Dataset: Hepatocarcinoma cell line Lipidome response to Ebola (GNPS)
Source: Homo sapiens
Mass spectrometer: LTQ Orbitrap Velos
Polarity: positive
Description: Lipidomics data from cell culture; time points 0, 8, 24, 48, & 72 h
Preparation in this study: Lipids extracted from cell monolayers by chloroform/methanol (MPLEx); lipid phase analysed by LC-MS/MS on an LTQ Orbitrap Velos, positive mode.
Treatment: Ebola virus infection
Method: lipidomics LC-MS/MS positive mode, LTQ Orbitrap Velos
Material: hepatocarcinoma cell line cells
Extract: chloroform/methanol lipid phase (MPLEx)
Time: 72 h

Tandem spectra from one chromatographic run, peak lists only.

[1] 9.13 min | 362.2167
strong (>30%): 345.2153 344.3337
medium (5-30%): 327.3086 243.2984 215.1987 181.0703 157.1373 123.1165 120.1569 119.1200 115.0889 113.0266 101.1266 99.0817

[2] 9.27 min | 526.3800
strong (>30%): 526.3779 185.0771 184.0734 104.1068
medium (5-30%): 508.3654 186.0778 105.1101
weak (<5%): 479.7126 437.8073 353.7484 343.9646 277.8386 126.8994 120.8427

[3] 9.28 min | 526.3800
strong (>30%): 508.4034 507.4055 184.0734
medium (5-30%): 185.0664
weak (<5%): 509.3482 186.0459

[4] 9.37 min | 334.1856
strong (>30%): 317.2577 316.2840 299.2244 101.0881
medium (5-30%): 204.1798 171.1150 169.1217 167.1207 157.1914 149.0536 123.1500 115.1528 113.1083 99.1088

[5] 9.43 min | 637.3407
strong (>30%): 637.3417 581.2820 353.1879
medium (5-30%): 525.2202 297.1253 241.0626 165.0312
weak (<5%): 525.1531 469.1559 393.0869 239.0834 229.0990

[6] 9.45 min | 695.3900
strong (>30%): 695.3967 637.3412
medium (5-30%): 581.2805 353.1881
weak (<5%): 635.8102 569.1896 525.2211 281.0968 279.1597 209.0796 181.0816 137.0574 123.0418 97.0633

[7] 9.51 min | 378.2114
strong (>30%): 361.2545 360.2855 289.3277 248.2541 157.1367 155.1849 141.1087 123.0818 115.1272 113.0755 111.1222 97.1352
medium (5-30%): 342.3517 318.2170

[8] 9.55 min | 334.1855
strong (>30%): 317.2507 316.2300 171.1891 97.0890
medium (5-30%): 299.1114 298.2586 204.1973 167.1809 157.1743 149.1084 123.1529 115.0496 113.1177 111.1405

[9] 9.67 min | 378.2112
strong (>30%): 361.2110 360.3206 359.4016 343.3411 318.0670 248.2118 157.1322 141.0352 123.1153 115.1333 99.0311 97.0816
medium (5-30%): 113.1113 101.1252

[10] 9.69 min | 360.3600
strong (>30%): 343.2145 268.3369
medium (5-30%): 342.2120 325.2479 240.2955 119.1058 99.1191 91.1036
weak (<5%): 351.1151 315.3441 314.2971 309.0217 282.9895 243.1928

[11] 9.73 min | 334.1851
strong (>30%): 317.1737 316.3112 101.0610
medium (5-30%): 299.2723 171.0724 169.1667 167.1197 149.1593 115.1111 113.0739 111.0782 109.1106 99.1306 97.0792

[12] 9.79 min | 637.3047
strong (>30%): 581.3106 393.1133
medium (5-30%): 525.2374 469.1594 449.2703 413.0705 337.0429
weak (<5%): 371.2184 363.2227 315.0984 307.1629

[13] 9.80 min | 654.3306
strong (>30%): 598.2234 542.1609
medium (5-30%): 637.3054 597.2192 541.1578 410.0655 409.0629 330.1009 329.0965
weak (<5%): 491.1831 486.0962 386.1628 123.0417 99.0262

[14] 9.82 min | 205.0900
strong (>30%): 187.2068 163.1182 149.0477
medium (5-30%): 188.1964 164.0429 147.1345 121.1153 109.0844
weak (<5%): 130.1042 96.0999

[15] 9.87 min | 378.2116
strong (>30%): 361.1908 360.3160 359.3058 248.1915 157.1102 141.1449 123.0289 111.0621 99.1214
medium (5-30%): 318.1132 195.1866 142.1581 113.1374 109.0228

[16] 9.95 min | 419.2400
strong (>30%): 401.3515
medium (5-30%): 402.2769 400.6723 384.2895 383.3599 375.3891 373.3684 363.1580 361.2013 359.3061 331.3559 275.2348 123.1171 109.0727

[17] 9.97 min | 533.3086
strong (>30%): 524.9747 515.4324
medium (5-30%): 516.3329 514.4980 498.2884 497.4225 475.1960 473.4736 472.7736 459.3331 445.3326 403.2283 361.2913 343.3159

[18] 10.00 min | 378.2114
strong (>30%): 361.2646 360.3054 359.3253 343.2725 248.1273 115.1349 113.1333 99.0639 97.0560
medium (5-30%): 318.2832 157.1090 141.1420 123.0129 101.1154

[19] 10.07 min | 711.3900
strong (>30%): 369.1826
medium (5-30%): 653.3368 447.1697 195.0997 123.0415
weak (<5%): 621.3071 351.1770 295.1515 251.1254 237.1114 223.0946 221.1149 209.0786 181.0838

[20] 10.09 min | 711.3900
strong (>30%): 653.4045
medium (5-30%): 693.5867 652.5637 651.5569 597.4312 581.4358 369.1899
weak (<5%): 694.6052 692.5154 676.5583 667.2472 635.4722 623.4462 451.2650

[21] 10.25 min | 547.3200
strong (>30%): 530.4634 529.4315
medium (5-30%): 528.5787 512.3514 511.5756 503.5250 489.4210 487.1915 485.4567 471.3391 459.4398 417.1377 403.3650
weak (<5%): 457.3893

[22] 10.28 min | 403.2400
strong (>30%): 386.2776 385.3311 283.2936 269.2961 174.2067
medium (5-30%): 387.0857 384.3813 367.3787 361.2080 347.2669 345.2768 343.3396 329.1391 255.2100

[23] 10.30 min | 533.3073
strong (>30%): 516.3346 515.4014 473.3217
medium (5-30%): 524.8820 514.4347 498.3857 497.2988 487.4227 475.3046 471.3936 459.3576 445.3774 419.0897 403.2505

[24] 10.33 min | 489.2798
strong (>30%): 480.9142 472.3377 471.4308
medium (5-30%): 470.3878 453.3318 446.3583 445.4181 433.3632 431.4438 429.3950 401.4750 400.7629 377.1228 359.2260

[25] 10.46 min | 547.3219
strong (>30%): 530.4542 529.4269
medium (5-30%): 528.5394 512.4269 503.4384 489.3189 487.4425 486.7617 485.5129 473.3841 459.2999 427.1491 417.2136 361.2300

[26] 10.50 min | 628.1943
strong (>30%): 611.5166 610.4747 609.5663 593.4943 497.3211
medium (5-30%): 569.6043 567.4794 539.2440 483.4354 439.2621 371.1101 355.1559 325.1448 295.2523

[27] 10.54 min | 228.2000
strong (>30%): 211.1552 193.1473 175.1479
medium (5-30%): 210.1653
weak (<5%): 170.2175 169.2154 155.1748 151.1979 147.1815 129.1367 115.0848 109.0674 97.1182 95.1244

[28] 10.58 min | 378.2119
strong (>30%): 361.3869 360.4413 318.2324 248.0437 157.1379 141.1533 123.1576 115.1098 99.0326 97.0959
medium (5-30%): 343.3004 142.1131 109.1115 101.0691

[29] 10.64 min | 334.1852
strong (>30%): 317.1526 316.2326 169.1162
medium (5-30%): 299.2060 292.1865 274.1225 171.1253 167.1256 157.0951 153.1149 123.1218 115.0455 109.0436 101.1385

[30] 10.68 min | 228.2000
strong (>30%): 211.1887 210.0998 193.1494 175.1873
medium (5-30%): 186.1126 182.1840 170.1877 169.1813 151.1411
weak (<5%): 155.1104 140.1636 129.1308 114.0547 113.0350
